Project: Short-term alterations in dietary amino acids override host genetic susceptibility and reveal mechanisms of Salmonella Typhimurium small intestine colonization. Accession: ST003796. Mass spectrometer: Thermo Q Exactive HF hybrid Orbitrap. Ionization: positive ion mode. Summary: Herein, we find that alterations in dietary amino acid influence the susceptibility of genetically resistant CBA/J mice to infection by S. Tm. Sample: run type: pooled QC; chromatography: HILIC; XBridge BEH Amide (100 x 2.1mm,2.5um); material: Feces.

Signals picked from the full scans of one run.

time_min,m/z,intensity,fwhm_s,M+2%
0.03,74.0964,3.5e6,3,-
0.03,102.1278,5.3e5,17,-
0.05,74.0964,3.6e6,2,-
0.09,92.0372,6.3e5,2,-
0.09,74.0964,3.6e6,3,-
0.12,74.0964,3.6e6,3,-
0.15,107.9668,4.2e5,3,-
0.16,74.0964,3.5e6,2,-
0.18,74.0964,3.3e6,1,-
0.23,74.0964,3.5e6,3,-
0.23,107.9668,4.1e5,3,-
0.24,74.0964,3.5e6,1,-
0.26,107.9668,4.1e5,1,-
0.27,74.0964,3.5e6,2,-
0.27,92.0372,6.7e5,5,-
0.28,74.0964,3.5e6,1,-
0.29,74.0964,3.5e6,1,-
0.30,74.0964,3.3e6,1,-
0.31,92.0372,6.5e5,1,-
0.31,102.1278,4.9e5,1,-
0.33,74.0964,3.5e6,3,-
0.34,107.9668,4.2e5,4,-
0.35,74.0964,3.5e6,2,-
0.35,92.0372,6.3e5,6,-
0.37,74.0964,3.5e6,1,-
0.40,74.0964,3.5e6,2,-
0.42,74.0964,3.4e6,1,-
0.42,107.9668,4.2e5,3,-
0.43,92.0372,5.8e5,2,-
0.45,74.0964,3.5e6,2,-
0.46,92.0372,6.4e5,2,-
0.49,74.0964,3.4e6,2,-
0.49,107.9668,4.3e5,3,-
0.51,74.0964,3.5e6,3,-
0.52,74.0964,3.4e6,1,-
0.52,102.1278,5.2e5,26,-
0.53,74.0964,3.4e6,2,-
0.55,92.0372,6.6e5,6,-
0.56,74.0964,3.5e6,2,-
0.56,107.9668,4.2e5,4,-
0.58,74.0964,3.4e6,1,-
0.59,74.0964,3.5e6,3,-
0.63,74.0964,3.4e6,2,-
0.64,74.0964,3.6e6,4,-
0.65,107.9668,4.2e5,6,-
0.70,74.0964,3.4e6,1,-
0.70,107.9668,4.3e5,3,-
0.72,74.0964,3.5e6,2,-
0.74,74.0964,3.4e6,3,-
0.77,107.9668,4.4e5,4,-
0.78,74.0964,3.4e6,1,-
0.78,92.0372,6.7e5,3,-
0.80,74.0964,3.4e6,2,-
0.82,74.0964,3.3e6,1,-
0.82,92.0372,6.2e5,4,-
0.83,74.0964,3.3e6,1,-
0.84,74.0964,3.4e6,1,-
0.87,74.0964,3.4e6,2,-
0.89,107.9668,4.3e5,5,-
0.90,74.0964,3.5e6,1,-
0.91,107.9668,4.3e5,1,-
0.91,74.0964,3.2e6,1,-
0.92,102.1278,5.2e5,18,-
0.94,107.9668,4.2e5,2,-
0.98,74.0964,3.4e6,4,-
0.99,107.9668,4.4e5,4,-
1.05,74.0964,3.4e6,1,-
1.05,92.0372,6.3e5,3,-
1.06,107.9668,4.3e5,2,-
1.06,74.0964,3.4e6,4,-
1.09,107.9668,4.3e5,3,-
1.13,74.0964,3.4e6,3,-
1.19,74.0964,3.2e6,1,-
1.20,102.1278,5.2e5,29,-
1.22,604.3843,1.1e6,4,7
1.22,74.0964,3.5e6,20,-
1.23,508.1885,7.3e5,3,22
1.23,406.1383,1.3e6,4,-
1.23,406.2434,7.7e5,9,-
1.23,654.3320,4.8e5,4,-
1.23,167.0555,7.0e5,4,-
1.23,190.0715,4.4e5,4,-
1.24,279.1591,5.1e5,4,-
1.24,225.0604,4.1e5,4,-
1.24,149.0450,1.6e6,4,-
1.24,445.1200,1.5e6,4,26
1.24,403.2326,1.1e6,4,-
1.24,224.0633,6.6e5,4,-
1.24,521.1181,4.9e5,4,-
1.24,390.2484,4.6e5,9,-
1.24,227.2005,4.6e5,11,-
1.25,355.0698,1.5e6,5,-
1.25,298.0820,8.5e5,4,-
1.25,149.0234,6.6e5,4,-
1.25,556.1552,5.8e5,4,-
1.25,149.0598,4.7e5,4,-
1.25,482.1371,4.6e5,4,-
1.25,281.0510,1.1e6,4,-
1.25,505.0867,7.2e5,4,-
1.25,476.2853,6.0e5,6,-
1.25,447.0992,5.8e5,4,-
1.25,248.0589,5.5e5,4,-
1.25,399.2505,5.1e5,4,-
1.26,436.2540,2.7e6,6,-
1.26,526.2859,1.2e6,5,-
1.26,632.1532,1.2e6,4,31
1.26,269.0808,7.3e5,4,-
1.26,630.1738,7.1e5,3,-
1.26,550.3222,5.1e5,7,-
1.26,556.1728,2.5e6,4,11
1.26,706.1719,9.1e5,4,-
1.26,346.2223,8.6e5,6,-
1.26,566.3170,6.0e5,6,-
1.26,462.2695,5.1e5,7,-
1.26,564.3014,4.9e5,6,-
1.26,464.2853,4.3e5,8,-
1.27,420.2226,5.7e5,11,-
1.27,87.0445,7.2e5,4,-
1.27,248.1493,5.3e5,4,-
1.27,316.1754,4.8e5,7,-
1.27,271.0600,2.5e6,4,-
1.27,558.1345,1.2e6,4,-
1.27,494.2958,9.4e5,6,-
1.27,484.1156,9.0e5,4,-
1.27,418.2434,7.9e5,6,-
1.27,288.1804,7.8e5,5,-
1.27,537.1494,7.5e5,4,27
1.27,707.1722,5.1e5,5,-
1.27,302.1961,5.0e5,8,-
1.27,584.3277,4.4e5,6,-
1.28,510.2909,1.2e6,6,-
1.28,304.1754,1.1e6,6,-
1.28,205.1435,9.9e5,4,-
1.28,431.0680,8.3e5,5,27
1.28,432.2380,7.9e5,5,-
1.28,450.2332,6.4e5,6,-
1.28,330.2638,5.6e5,4,-
1.28,293.2110,5.0e5,8,-
1.28,222.1700,4.1e5,4,-
1.28,376.1965,7.2e5,7,-
1.28,277.2162,5.3e5,7,-
1.28,458.3474,4.4e5,4,-
1.29,322.1859,2.9e6,5,-
1.29,420.2590,1.1e6,6,-
1.29,367.2842,7.7e5,5,-
1.29,478.2646,5.9e5,8,-
1.29,438.2333,5.2e5,5,-
1.29,213.1485,4.7e5,5,-
1.29,306.3002,3.0e6,4,-
1.29,289.2736,2.8e6,4,-
1.29,466.2646,1.6e6,6,-
1.29,482.2595,1.4e6,5,-
1.29,396.2227,1.4e6,4,-
1.29,113.0596,1.3e6,6,-
1.29,198.1853,1.2e6,4,-
1.29,350.3263,1.2e6,4,-
1.29,448.2539,1.1e6,6,-
1.29,492.2802,1.0e6,7,-
1.29,522.2909,7.5e5,6,-
1.29,390.2120,7.2e5,8,-
1.29,350.2172,7.1e5,6,-
1.29,137.0962,6.9e5,11,-
1.29,394.3526,6.0e5,4,-
1.29,432.2591,6.0e5,7,-
1.29,354.3364,5.5e5,4,-
1.29,271.1539,5.5e5,7,-
1.29,780.1904,5.2e5,5,53
1.29,332.1702,5.1e5,8,-
1.29,356.2793,4.8e5,4,-
1.29,704.1925,4.6e5,5,35
1.29,360.2379,4.5e5,7,-
1.29,431.3843,4.5e5,5,-
1.29,596.3278,4.3e5,5,-
1.29,311.1851,4.2e5,6,-
1.29,135.1168,4.2e5,6,-
1.29,520.2753,4.1e5,6,-
1.30,392.2276,2.8e6,5,-
1.30,380.2277,2.4e6,5,-
1.30,332.2793,1.5e6,4,-
1.30,111.0803,1.4e6,7,-
1.30,306.1910,1.4e6,5,-
1.30,360.3106,1.1e6,4,-
1.30,348.2015,1.1e6,7,-
1.30,295.2267,1.1e6,7,-
1.30,337.2346,1.0e6,4,-
1.30,434.2384,1.0e6,7,-
1.30,357.0490,9.8e5,4,18
1.30,464.2490,9.0e5,6,-
1.30,508.2753,8.3e5,6,-
1.30,195.1380,7.9e5,5,-
1.30,121.1011,7.6e5,10,-
1.30,438.3787,6.9e5,4,-
1.30,359.2902,6.6e5,4,-
1.30,540.3014,6.5e5,5,-
1.30,141.0910,6.5e5,11,-
1.30,374.2172,6.4e5,6,-
1.30,506.2960,6.1e5,7,-
1.30,470.2595,6.0e5,5,-
1.30,568.3328,5.4e5,6,-
1.30,538.2858,4.7e5,6,-
1.30,109.0647,4.5e5,12,-
1.30,313.2371,4.2e5,7,-
1.30,107.0855,4.1e5,8,-
1.30,318.1910,3.4e6,5,-
1.30,404.2066,3.0e6,4,17
1.30,97.0650,2.1e6,11,-
1.30,387.1800,2.1e6,4,-
1.30,95.0858,1.3e6,7,-
1.30,99.0442,1.2e6,8,-
1.30,209.1536,1.2e6,4,-
1.30,255.1590,7.9e5,6,-
1.30,123.1167,6.5e5,6,-
1.30,181.1223,6.3e5,9,-
1.30,502.3737,5.3e5,4,-
1.30,590.4261,4.9e5,4,-
1.30,157.0860,4.9e5,8,-
1.30,191.1431,4.8e5,4,-
1.30,261.2213,8.9e5,4,-
1.30,410.2382,8.0e5,13,-
1.30,155.1067,6.6e5,11,-
1.30,158.1540,6.6e5,4,-
1.30,171.1016,5.8e5,6,-
1.30,404.2277,5.8e5,8,-
1.30,482.4050,5.8e5,4,-
1.30,360.2015,5.2e5,8,-
1.30,546.3999,5.2e5,4,-
1.30,524.3066,5.0e5,6,-
1.30,394.2434,4.8e5,8,-
1.30,272.1855,4.7e5,5,-
1.30,208.1696,4.6e5,8,-
1.30,91.0545,4.4e5,8,-
1.30,556.2963,4.4e5,5,-
1.30,244.1544,4.2e5,5,-
1.30,127.0753,4.2e5,7,-
1.30,295.1904,4.1e5,6,-
1.31,422.2382,7.9e5,10,-
1.31,528.3015,6.1e5,5,-
1.31,393.2311,5.6e5,5,-
1.31,179.1067,5.3e5,10,-
1.31,125.0961,4.3e5,7,-
1.31,410.2206,2.0e6,5,-
1.31,454.2645,1.4e6,5,-
1.31,450.2696,1.1e6,7,-
1.31,570.4575,4.5e5,4,-
1.31,290.1961,4.1e5,6,-
1.31,424.3630,4.1e5,5,-
1.32,364.2327,1.0e6,7,-
1.32,526.4313,4.9e5,4,-
1.32,237.1485,4.4e5,6,-
1.32,468.3894,4.2e5,5,-
1.32,323.0582,4.1e5,4,-
1.32,376.2328,9.9e5,7,-
1.32,101.0598,7.6e5,11,-
1.32,293.1957,5.0e5,4,-
1.32,394.2071,4.7e5,9,-
1.32,211.1693,4.3e5,6,-
1.33,285.0757,3.2e6,4,-
1.33,488.2755,2.2e6,4,-
1.33,274.1648,1.2e6,4,-
1.33,211.1329,7.9e5,11,-
1.33,599.2864,6.1e5,4,-
1.33,438.2696,6.0e5,7,-
1.33,368.0433,4.5e5,4,-
1.33,346.1859,4.2e5,7,-
1.33,607.3490,9.2e5,4,-
1.33,153.0910,6.8e5,8,-
1.33,167.1067,5.9e5,7,-
1.33,320.1703,5.7e5,8,-
1.33,272.1491,5.6e5,4,-
1.33,310.2222,4.4e5,4,-
1.33,197.1173,4.2e5,11,-
1.34,279.0933,6.0e5,4,-
1.34,139.0754,5.1e5,10,-
1.34,320.2066,8.5e5,7,-
1.34,609.3649,7.2e5,5,-
1.34,535.2703,7.1e5,4,-
1.34,332.2066,5.5e5,8,-
1.34,272.2219,4.7e5,4,-
1.34,213.1121,4.3e5,8,-
1.34,350.1808,4.9e5,9,-
1.34,246.1700,4.8e5,5,-
1.35,214.1801,5.6e5,6,-
1.35,349.2735,4.8e5,7,-
1.36,109.1011,1.5e6,8,-
1.36,260.1492,9.5e5,5,-
1.37,585.2707,7.5e5,6,-
1.37,563.2652,1.4e6,6,-
1.37,352.1964,8.8e5,7,-
1.38,326.3780,2.0e6,4,-
1.38,171.1492,1.3e6,4,-
1.38,597.3545,7.4e5,5,-
1.38,255.1227,6.4e5,5,-
1.38,289.2484,4.6e5,5,-
1.38,169.0860,1.8e6,8,-
1.38,266.1726,6.8e5,4,-
1.38,391.2840,5.6e5,6,-
1.38,215.1279,4.7e5,10,-
1.39,123.0804,2.2e6,12,-
1.39,151.0966,1.6e6,4,-
1.39,115.0753,1.1e6,11,-
1.39,180.1019,9.6e5,5,-
1.39,597.3646,9.1e5,4,-
1.39,252.2169,7.1e5,4,-
1.39,133.0859,7.0e5,4,-
1.39,324.2016,6.4e5,7,-
1.39,163.1329,6.0e5,3,-
1.39,204.1231,5.0e5,5,-
1.39,249.1696,5.0e5,4,-
1.39,145.1224,5.0e5,4,-
1.39,366.2121,4.8e5,6,-
1.39,288.2281,4.5e5,4,-
1.39,243.1228,4.2e5,5,-
1.39,125.0597,4.2e5,10,-
1.39,278.1598,2.7e6,4,-
1.39,336.2015,2.3e6,6,-
1.39,332.3310,1.7e6,4,-
1.39,364.1964,1.1e6,5,-
1.39,340.3573,8.0e5,4,-
1.39,617.3309,6.7e5,4,-
1.39,89.0601,5.6e5,4,-
1.39,384.2954,5.1e5,4,-
1.40,304.2998,2.8e6,4,-
1.40,292.1753,7.6e5,6,-
1.41,212.1645,1.6e6,4,-
1.41,201.1122,4.2e5,6,-
1.41,333.2634,2.4e6,4,-
1.41,338.3415,1.1e6,6,-
1.41,262.1649,8.4e5,10,-
1.41,216.1959,6.5e5,4,-
1.41,305.3031,6.0e5,3,-
1.41,165.0911,5.0e5,13,-
1.41,348.2743,5.4e5,5,-
1.41,245.1384,4.9e5,4,-
1.41,218.1388,4.8e5,6,-
1.42,183.1017,1.7e6,5,-
1.42,309.2270,1.5e6,4,-
1.42,230.1751,1.2e6,4,-
1.42,227.1278,8.2e5,5,-
1.42,199.1693,4.1e5,8,-
1.42,326.2536,7.1e5,4,-
1.42,346.3103,5.8e5,4,-
1.43,235.1693,5.5e5,4,-
1.43,172.1332,4.2e5,6,-
1.43,342.3729,9.5e5,4,-
1.44,198.1489,1.4e6,4,-
1.44,216.1595,7.7e5,4,-
1.45,655.2760,5.1e5,4,-
1.45,390.3365,4.6e5,4,-
1.45,703.2137,2.1e6,6,29
1.45,411.1914,7.5e5,4,-
1.45,273.1669,4.2e5,4,-
1.46,318.2792,2.4e6,4,-
1.46,361.3138,9.0e5,4,-
1.46,256.1543,3.2e6,5,-
1.46,946.5281,4.4e5,4,25
1.47,702.2133,3.3e6,6,-
1.47,134.0601,8.7e5,4,-
1.47,348.3260,7.1e5,4,-
1.47,301.2121,7.0e5,4,-
1.47,303.1703,5.3e5,4,-
1.47,295.2115,4.3e5,3,-
1.48,362.3051,1.3e6,7,-
1.48,230.2480,7.2e5,4,-
1.48,695.3074,6.1e5,5,-
1.48,496.3628,5.8e5,5,-
1.49,184.1334,5.4e5,3,-
1.50,392.2100,8.7e5,6,-
1.50,214.2530,4.4e5,3,-
1.51,111.1168,2.0e6,3,-
1.51,181.0261,6.5e5,2,-
1.51,320.2948,2.1e6,3,-
1.51,237.1697,1.8e6,3,-
1.51,402.3578,4.5e5,3,-
1.51,430.3891,4.1e5,4,-
1.51,264.0536,3.4e6,3,4
1.51,193.1436,8.6e5,2,-
1.51,544.2940,4.5e5,4,-
1.52,309.2059,7.6e5,5,-
1.52,532.3304,4.9e5,5,-
1.53,130.1590,2.9e6,1,-
1.53,362.2534,8.1e5,4,-
1.53,640.4417,5.7e5,3,-
1.53,373.2737,4.8e5,3,-
1.53,599.2864,4.5e5,4,-
1.53,291.1954,4.4e5,4,-
1.53,165.0911,7.5e5,3,-
1.53,385.3463,6.3e5,3,-
1.53,557.3620,6.1e5,4,-
1.53,375.1928,5.0e5,5,-
1.53,355.2629,4.1e5,3,-
1.54,534.3458,2.7e6,3,-
1.54,562.3407,1.7e6,3,-
1.54,546.3095,1.1e6,7,-
1.54,468.2627,1.1e6,4,-
1.54,546.3558,8.8e5,4,-
1.54,485.2872,6.7e5,3,-
1.54,605.3332,6.2e5,4,-
1.54,466.3165,6.2e5,4,-
1.54,614.3170,5.0e5,3,-
1.54,300.2897,4.8e5,4,-
